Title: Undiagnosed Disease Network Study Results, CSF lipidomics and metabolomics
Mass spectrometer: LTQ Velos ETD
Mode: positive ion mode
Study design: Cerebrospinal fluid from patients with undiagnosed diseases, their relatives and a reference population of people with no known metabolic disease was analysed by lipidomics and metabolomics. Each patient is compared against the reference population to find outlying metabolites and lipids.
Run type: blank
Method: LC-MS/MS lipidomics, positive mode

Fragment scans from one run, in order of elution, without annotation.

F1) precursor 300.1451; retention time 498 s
106.1258|5 137.1470|7 151.0937|3 165.1845|3 182.0362|3 211.1024|4 225.0750|4 237.2151|5 239.2354|4 240.1371|12 241.0764|7 254.2268|6 256.9306|6 272.2366|7 281.2440|5 282.2546|50 283.1357|100 284.1882|3

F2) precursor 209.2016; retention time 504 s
121.1398|6 123.1328|6 124.1482|6 135.0752|6 139.0776|24 149.0681|44 150.1027|3 151.1597|8 163.1372|13 165.2010|2 167.0998|44 168.2197|2 173.1703|6 177.2176|4 181.1189|3 182.2254|41 191.0884|100 192.1728|5

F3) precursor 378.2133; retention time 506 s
97.1325|32 99.0162|16 113.1114|16 115.0695|12 155.1410|12 157.1766|11 248.1339|19 290.0635|14 296.9388|11 302.2428|9 318.1266|21 318.8824|9 319.8531|19 333.7811|14 337.1766|12 343.2030|26 360.2765|65 361.1692|100

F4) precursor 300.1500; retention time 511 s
153.1676|1 195.2374|1 198.2340|1 222.1697|1 226.0872|1 237.1038|2 239.1348|1 240.1263|2 241.1431|4 255.3010|1 256.1400|1 258.1071|2 259.0794|1 265.2075|2 282.2007|7 283.1549|23 291.7913|1 300.1488|100

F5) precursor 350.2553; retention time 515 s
115.0899|3 143.0670|6 144.0639|5 171.0719|100 218.1062|91 332.2307|6 333.1595|4

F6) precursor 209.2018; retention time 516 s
121.1637|3 123.0504|2 135.1091|3 139.1378|27 149.1204|52 151.1305|9 152.1729|15 153.1734|8 163.1636|8 167.0314|43 173.2152|7 177.2080|4 182.2166|31 191.1196|100 192.1602|8

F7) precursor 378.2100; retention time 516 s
95.8662|41 99.0439|56 115.0755|54 128.9539|59 141.0912|43 226.8022|44 231.1402|41 262.0476|88 320.0744|56 360.1131|100

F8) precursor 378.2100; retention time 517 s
97.1269|12 99.1153|17 115.0981|16 123.1181|17 152.1335|8 157.1050|11 195.2256|14 204.2308|8 293.1142|9 296.9114|17 315.2406|10 318.0458|53 319.1284|23 320.1592|12 336.1863|12 337.1973|15 360.1459|100 361.1929|67

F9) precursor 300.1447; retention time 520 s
114.0462|3 124.1295|3 126.0400|3 225.1833|5 226.2645|4 240.0946|10 241.0680|8 242.2338|4 247.0587|3 254.2691|5 258.2108|6 264.1602|7 265.0693|4 266.1094|3 268.2294|11 272.3134|8 282.1558|45 283.1284|100

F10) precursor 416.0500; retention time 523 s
116.0250|17 172.0552|100 283.2186|2 326.9934|2 340.1122|3 383.0425|4 397.3554|3 398.2642|4 399.1410|12

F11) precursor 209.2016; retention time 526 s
109.1111|3 113.1347|4 133.0121|4 135.1680|7 139.1595|20 148.9946|44 151.0809|9 152.1729|8 153.1934|6 166.1648|4 167.1826|46 168.1286|2 181.0863|5 191.0694|100 192.1151|8

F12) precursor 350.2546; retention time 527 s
115.0861|4 143.0688|6 144.1797|5 171.0670|100 218.0890|94 332.1821|7 333.2377|5

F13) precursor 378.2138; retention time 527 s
97.0648|100 99.0446|76 113.0605|65 114.1348|61 114.9894|52 117.8675|52 128.9556|65 141.0905|55 173.1689|66 205.8604|61 228.9373|57 258.2269|58 260.8903|52 262.0446|71 318.2118|100 320.0726|78 353.3951|54 360.9750|60

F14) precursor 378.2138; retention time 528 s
97.0903|26 101.0600|17 111.1154|26 113.0190|42 115.0529|30 142.1836|18 157.0448|27 195.1018|25 196.2527|17 293.0817|26 318.1692|57 319.0474|25 320.3372|41 334.0218|19 342.1799|26 343.1488|29 360.2273|100 361.0789|86

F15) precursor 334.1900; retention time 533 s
97.0699|34 99.1377|18 101.0645|45 109.0959|26 111.1308|24 113.0725|24 115.1219|43 148.9723|24 157.0516|19 167.1453|32 169.1363|29 171.1021|39 257.0984|27 274.2401|20 275.1052|18 299.2217|18 316.2989|39 317.1393|100

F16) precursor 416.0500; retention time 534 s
115.9959|17 172.0831|100 283.1785|3 297.2329|3 340.1654|3 355.2557|2 356.2426|2 357.2583|4 383.0059|5 397.3711|2 398.1906|4 399.1429|10

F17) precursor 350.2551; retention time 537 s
115.1102|4 143.0868|5 144.1459|6 171.0624|100 218.0917|92 315.2089|2 332.1476|8 333.1360|5

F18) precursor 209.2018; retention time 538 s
95.1122|2 127.0450|2 133.1397|2 135.1310|7 137.0595|3 139.1402|16 149.0621|47 151.0813|13 152.1338|12 153.1227|7 163.1518|5 165.1380|3 166.9476|45 173.2199|3 177.1113|3 182.2180|28 191.0823|100

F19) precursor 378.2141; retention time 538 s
96.0587|45 99.0438|100 113.0595|45 115.0758|61 123.0803|58 141.0912|53 160.1910|42 167.9467|38 214.7924|42 350.8765|49 360.1171|89

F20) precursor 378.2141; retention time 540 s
97.0271|20 99.1296|20 101.0838|17 107.1415|11 111.0732|12 113.1444|14 115.0682|17 141.0941|13 157.1561|13 195.1437|21 248.1379|16 251.1820|11 262.0454|17 318.0755|23 320.1589|28 343.1763|39 360.3702|100 361.2206|52

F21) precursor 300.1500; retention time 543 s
123.0741|3 136.1261|3 189.2276|4 205.2430|3 212.1772|9 213.0756|3 214.9381|5 240.1595|14 241.0761|7 241.8730|6 254.1660|11 256.1444|6 258.2529|3 264.0429|5 265.2981|9 281.1258|6 282.2247|50 283.1357|100

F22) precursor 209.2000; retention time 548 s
111.0838|3 113.0868|4 121.1519|9 124.1475|4 133.1125|5 139.1821|21 149.0899|61 151.0600|12 152.1146|13 153.0991|7 163.1696|11 165.1727|2 167.1114|39 173.1440|4 181.1949|9 182.1724|37 191.2110|100 192.2319|12

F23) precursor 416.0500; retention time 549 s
116.0245|15 172.0569|100 267.1452|2 283.2123|3 297.3362|5 340.1091|2 357.1975|3 381.1853|3 383.0392|6 397.2462|2 398.2512|2 399.2590|11

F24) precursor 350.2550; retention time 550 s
115.0519|3 143.1203|7 144.1847|7 171.0943|99 218.1424|100 332.2149|7 333.2398|6

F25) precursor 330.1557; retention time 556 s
145.1754|3 169.0839|4 186.1288|4 198.0731|2 207.0934|5 244.8565|2 253.2072|4 256.1923|2 268.3183|2 269.2399|2 270.1445|9 271.0312|2 272.0735|3 284.1661|2 295.1447|3 312.2462|12 313.2150|33 330.1559|100

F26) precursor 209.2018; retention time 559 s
100.1082|5 111.1377|3 113.1033|3 124.1664|7 137.0376|2 139.0212|28 145.1798|2 149.0409|37 151.1344|6 152.1212|20 165.1495|4 167.1776|35 177.2021|2 181.1236|8 191.1960|100 192.1428|10

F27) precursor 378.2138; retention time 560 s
97.0978|29 99.0473|23 115.0908|22 123.1594|30 155.0669|10 195.1278|10 196.1939|11 241.2141|13 292.9669|15 316.1782|15 318.1285|42 319.2438|32 320.1187|27 334.2004|14 337.0151|20 343.1794|15 360.2819|100 361.1983|87

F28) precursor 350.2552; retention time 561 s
115.1060|4 143.0492|6 144.1175|6 171.0703|100 218.1420|91 332.1858|8 333.2104|5

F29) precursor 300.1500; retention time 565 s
109.0295|2 111.0522|3 199.1844|3 212.2602|3 215.0067|9 226.1667|5 237.2245|10 238.2881|3 240.1751|12 241.1939|6 242.1315|5 254.2689|5 256.3154|2 258.0727|4 264.1900|10 282.2126|44 283.1990|100

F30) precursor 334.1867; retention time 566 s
97.1279|38 99.0730|27 101.0414|27 109.1261|19 111.0358|13 113.0680|30 115.0467|21 123.1105|18 131.0144|13 149.0692|21 167.0311|21 169.1566|19 171.1454|31 204.1380|17 257.0525|15 299.1699|18 316.3193|39 317.1030|100

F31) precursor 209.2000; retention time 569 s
113.0752|3 121.1318|4 133.0939|3 135.1297|7 139.1716|19 147.1420|2 149.1325|49 151.1559|10 152.1593|9 153.1730|11 163.1685|8 167.1378|36 177.1617|4 181.2318|5 182.1880|24 191.1347|100 192.2264|8

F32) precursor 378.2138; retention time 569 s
99.0444|87 101.0588|82 115.0771|86 132.9343|66 136.8764|58 259.7707|65 262.0492|100 270.7640|68 320.0791|87 360.1064|99

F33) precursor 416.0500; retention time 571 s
116.0531|100 128.1437|3 172.1159|71 229.9735|6 239.9694|4 268.0251|2 297.2794|9 357.1487|3 416.0461|6

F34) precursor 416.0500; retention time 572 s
116.0568|17 172.1128|100 283.3495|2 297.2941|10 340.1734|3 357.2130|3 383.0771|6 397.2262|2 398.3114|5 399.2660|14 414.5078|3

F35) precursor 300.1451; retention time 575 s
200.1109|8 212.1211|4 217.9754|4 226.0328|6 226.9090|4 236.1151|6 240.1056|20 241.1334|9 242.0873|6 253.8920|9 255.1635|6 258.0727|6 264.1281|14 265.1454|8 281.1406|4 282.1919|50 283.1273|100 283.9709|7

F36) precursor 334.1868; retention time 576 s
97.1140|35 98.9771|18 101.0670|35 109.0631|18 111.1331|15 113.1005|22 115.0999|33 123.0625|13 149.1656|30 157.1429|14 167.1783|25 169.1930|39 171.1267|42 204.1815|16 274.8429|16 299.2075|26 316.2663|37 317.1905|100

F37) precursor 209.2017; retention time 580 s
113.0609|3 123.0960|2 124.1372|3 139.1234|22 149.0139|45 151.1328|12 152.1995|12 153.1553|9 163.1796|9 167.1486|34 173.2188|4 177.1913|4 181.2153|7 182.1992|26 191.1305|100 192.2212|13

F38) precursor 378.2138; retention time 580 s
97.0641|63 99.0443|85 103.0028|39 109.0998|45 113.0601|58 123.0814|98 141.0910|51 145.1844|52 168.8679|46 202.9461|48 262.0494|74 269.8947|53 280.0565|61 320.0776|100 360.1134|95

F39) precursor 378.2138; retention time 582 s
99.0674|17 101.1215|13 115.0833|13 136.9229|10 157.0836|25 171.1298|12 219.1865|11 248.1974|16 292.9150|31 317.6902|10 318.3196|30 320.0543|31 336.2051|21 337.0962|11 342.1672|12 343.2283|23 360.2675|100 361.2420|80

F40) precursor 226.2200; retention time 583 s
83.1098|7 99.0779|5 123.0107|15 141.1718|50 142.1426|4 150.1636|10 152.0086|4 166.0729|41 168.1594|18 169.1759|13 172.9312|10 180.2343|30 184.1321|18 185.0350|8 193.1785|7 198.2058|7 208.1957|100 209.1747|17

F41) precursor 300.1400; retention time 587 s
167.2187|3 179.0826|3 182.0750|3 189.2371|3 190.1732|3 199.1115|6 214.8938|4 223.0560|6 228.1233|3 240.1514|3 242.1557|4 242.9046|2 254.2154|11 255.1977|4 264.1099|3 265.0913|10 282.1810|37 283.1098|100

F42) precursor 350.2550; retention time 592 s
115.0647|3 143.0735|6 144.0734|5 171.0707|100 189.1339|3 218.1140|87 332.1740|9 333.1030|6

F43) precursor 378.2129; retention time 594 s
113.0806|25 115.1099|42 123.1020|20 157.0788|20 195.1211|15 248.2709|26 274.1290|14 292.9694|25 297.1728|12 318.2019|54 320.2586|41 336.2993|22 337.1129|26 343.2064|17 350.0544|18 359.3932|12 360.1530|100 361.2297|81

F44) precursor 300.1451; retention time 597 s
124.0543|3 138.9877|3 179.1670|4 197.0749|3 199.1068|4 201.1177|3 212.2423|3 221.2054|4 225.1331|3 241.2190|4 243.0558|3 255.1826|5 257.2429|3 258.0796|3 265.1841|9 270.3142|4 282.2669|37 283.1287|100

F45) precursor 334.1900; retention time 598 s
97.0719|25 99.0266|10 101.0625|25 109.1275|13 113.1003|20 115.1155|21 115.9912|12 141.0867|10 149.0768|24 155.1955|12 167.1419|14 169.1543|23 171.1394|25 257.1288|16 299.0539|17 315.9700|32 317.1057|100 334.1913|25

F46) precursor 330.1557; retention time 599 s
145.1006|11 169.0851|14 186.1533|20 207.1602|34 244.9908|6 253.0333|19 263.1151|6 268.2958|18 269.3180|11 270.2456|39 271.2093|10 272.1835|11 283.1924|10 285.3217|7 295.1997|16 303.0694|8 312.3085|40 313.2308|100

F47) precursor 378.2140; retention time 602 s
91.1238|37 97.0646|47 99.0442|100 113.0605|55 123.0805|68 141.0917|54 226.8472|39 259.1617|48 267.2227|46 280.0603|49 304.9922|36 360.1072|47 360.2633|54

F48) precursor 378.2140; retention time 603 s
97.1222|20 99.0337|27 101.1387|9 113.0622|18 115.0559|19 157.1683|21 195.1301|22 248.1956|25 277.9961|10 293.0057|23 318.3792|13 319.8581|27 321.0269|10 336.0798|14 337.1573|16 343.2721|24 360.1429|58 361.1562|100

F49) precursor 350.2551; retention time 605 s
115.1504|5 143.0628|8 144.1680|5 171.1231|100 218.1509|94 315.2517|4 332.2383|9 333.1034|8

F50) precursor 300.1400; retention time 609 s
157.0282|2 161.1571|3 165.1779|4 177.2177|3 198.1957|4 212.0286|6 222.2180|3 224.2162|6 225.2206|6 241.1948|8 244.1998|3 254.2385|5 255.1914|9 258.2954|4 264.2702|5 281.2850|3 282.2435|35 283.2159|100

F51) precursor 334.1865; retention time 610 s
97.0612|28 99.0096|14 101.0974|33 113.0357|23 115.0984|25 116.1036|13 123.1283|15 131.1667|12 141.0884|13 149.0825|17 157.1660|12 167.0643|20 169.1166|25 171.1340|37 257.0363|16 299.2329|17 316.2229|34 317.1712|100

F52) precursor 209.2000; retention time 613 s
113.1365|3 121.1112|3 135.1187|5 139.1610|19 149.0276|45 151.1126|8 152.1783|12 153.1812|13 163.1639|6 167.1637|31 173.1157|4 177.1511|4 181.1500|7 182.2131|28 191.0874|100

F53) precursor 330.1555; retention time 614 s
130.0743|10 145.1196|7 169.1540|19 186.1216|11 207.1205|26 225.1630|8 245.0712|17 253.0743|26 255.1858|9 268.3336|15 269.2956|15 270.2987|54 272.1312|28 284.1467|10 294.1610|14 295.1837|24 312.3206|63 313.1561|100

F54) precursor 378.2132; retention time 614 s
97.0648|74 99.0439|100 141.1628|50 164.8008|46 179.0398|62 196.0542|50 202.9715|42 262.0473|89 262.9995|47 360.1144|78 365.7502|49

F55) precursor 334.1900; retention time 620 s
99.1028|14 101.0468|23 109.0961|10 111.0941|17 113.0523|17 115.0633|18 123.0969|14 131.0861|12 141.0221|11 149.0826|28 157.1284|18 167.1579|14 169.1198|21 171.0766|24 275.1093|10 299.1680|18 316.3273|18 317.1389|100

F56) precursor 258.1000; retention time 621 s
101.0648|2 111.0193|2 172.9534|2 179.1552|3 188.0703|3 198.0243|9 199.0195|9 200.0152|3 202.1252|2 212.1319|3 213.1558|7 214.1805|2 223.1508|5 226.0179|3 230.1942|5 239.1950|3 240.1596|35 241.1268|100

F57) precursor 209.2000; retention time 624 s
113.0477|2 124.1545|4 135.0472|6 139.1740|17 149.0157|42 151.1100|7 152.1435|8 153.1581|7 163.1870|7 165.1421|2 167.0359|30 173.1866|4 177.1574|3 181.1476|5 182.2270|22 191.0432|100 192.1572|7

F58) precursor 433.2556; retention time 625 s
141.1260|13 273.1564|9 275.2281|33 284.0254|13 289.2065|25 307.3780|14 320.7647|22 323.0052|21 345.0260|12 348.1112|9 359.0222|15 373.2353|20 375.1702|17 391.0999|13 397.2083|12 398.3174|13 415.2337|66 416.2177|100

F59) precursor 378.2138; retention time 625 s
95.0848|57 99.0438|100 113.0597|68 115.0747|61 135.1664|46 199.8018|41 236.2163|50 344.0446|43 360.1096|85

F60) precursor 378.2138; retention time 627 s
97.1292|15 99.1142|37 111.1042|17 113.0581|19 115.0221|19 123.0701|26 141.0006|18 293.1302|15 300.9810|18 318.0637|48 318.9998|19 320.1785|22 325.3213|13 337.2094|25 342.3693|23 343.2176|16 360.1194|100 361.2852|62

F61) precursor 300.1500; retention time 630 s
110.9537|4 165.0914|3 168.1848|4 179.1056|4 212.1374|3 215.0207|4 223.1409|4 240.1545|14 240.9951|11 242.1715|9 254.2990|9 255.7316|4 257.2337|6 258.1772|8 265.0542|4 281.2859|6 282.3341|60 283.1366|100

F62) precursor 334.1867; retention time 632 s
97.0780|35 99.0088|18 101.0794|44 109.1182|28 113.0134|35 115.0907|34 123.1389|22 139.1552|17 141.0998|12 149.0935|23 155.1665|16 157.0821|22 167.1063|26 169.1545|19 171.1111|52 299.0969|32 316.0510|43 317.0803|100

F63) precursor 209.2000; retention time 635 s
113.1250|2 121.1506|6 133.1222|2 149.0256|39 151.1990|6 163.2120|6 165.1357|3 167.0316|42 177.2188|10 180.9899|5 191.0724|100

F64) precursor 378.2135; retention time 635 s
97.0651|88 99.0439|90 128.9537|66 139.0070|53 141.0526|61 141.0915|82 209.8951|47 276.7713|64 280.0587|58 303.7441|48 346.1178|48 360.1151|100

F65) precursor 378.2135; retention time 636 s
99.0646|15 113.1352|41 115.0974|41 141.1250|17 157.1016|22 195.1438|20 237.1672|14 248.1548|20 293.1274|29 318.0885|26 320.0979|47 320.9334|23 334.2675|23 336.3541|14 337.1869|22 343.3109|28 360.3910|100 361.2673|80

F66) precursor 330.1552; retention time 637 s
169.1295|15 186.1483|16 207.0465|34 244.9826|9 253.2058|15 254.1386|5 256.0817|5 267.2260|9 270.1004|35 270.8149|7 272.2189|7 288.0891|5 289.0324|5 294.1644|6 295.2382|10 302.0941|6 312.2433|41 313.1396|100

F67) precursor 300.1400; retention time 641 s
153.9520|1 163.0844|1 179.1820|1 212.2298|1 223.0896|1 225.1047|1 237.0722|1 240.1380|3 241.1538|2 242.2622|2 255.2773|1 258.0929|1 264.2880|1 265.2349|1 272.1610|1 282.3338|11 283.1120|26 300.1386|100

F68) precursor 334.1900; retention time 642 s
99.0755|21 101.0423|50 113.0757|50 115.1520|28 123.0756|23 131.1573|18 141.0687|12 149.0988|26 157.1217|25 167.0736|18 169.0957|39 171.0796|45 271.1494|17 274.1479|16 275.0043|17 299.2114|17 316.1894|42 317.1418|100

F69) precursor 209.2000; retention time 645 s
113.0014|5 121.1363|3 135.0964|5 139.1484|27 149.0256|49 151.1402|14 152.1182|16 153.1301|5 163.1361|5 167.0734|36 182.1803|33 189.9998|2 191.1497|100

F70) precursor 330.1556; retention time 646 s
169.0412|6 186.1784|15 207.1034|16 244.8929|8 259.0897|4 267.2443|7 268.2401|10 270.1881|24 271.1931|5 272.1459|7 284.2272|5 285.1789|7 287.1568|4 288.8907|5 295.1978|10 311.3415|5 312.2476|18 313.1345|100

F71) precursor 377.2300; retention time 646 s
109.1003|9 119.1548|8 121.1028|8 123.0822|14 133.0869|18 153.0547|9 195.1221|10 217.0523|11 219.0254|12 235.0647|32 249.9760|8 261.0443|100 271.8453|8 279.0550|69 285.8157|9 317.1310|7 359.2552|8 360.1156|8

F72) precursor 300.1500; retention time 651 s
199.1231|3 215.1020|9 226.2044|4 236.2500|4 237.2236|3 239.0718|5 241.1159|8 242.1193|4 243.9307|3 254.1199|8 255.2305|4 259.0595|4 264.1258|4 265.0530|8 268.2633|5 272.1957|4 282.1495|43 283.1635|100

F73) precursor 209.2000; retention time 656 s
83.0355|3 113.1283|5 121.1466|5 123.1002|4 124.1611|4 125.1152|2 135.0742|8 139.0455|19 149.0539|56 151.0318|10 153.1294|7 163.1874|10 167.0330|48 173.0974|7 177.1276|3 181.0515|6 191.0556|100 192.1664|13

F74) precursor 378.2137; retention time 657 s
97.0240|58 97.0655|94 99.0445|100 100.0420|48 103.9312|62 115.0751|66 115.9002|62 229.9042|72 253.7388|91 279.0569|84 298.9676|58 320.0778|92 337.2054|65 360.2177|62 375.1797|65
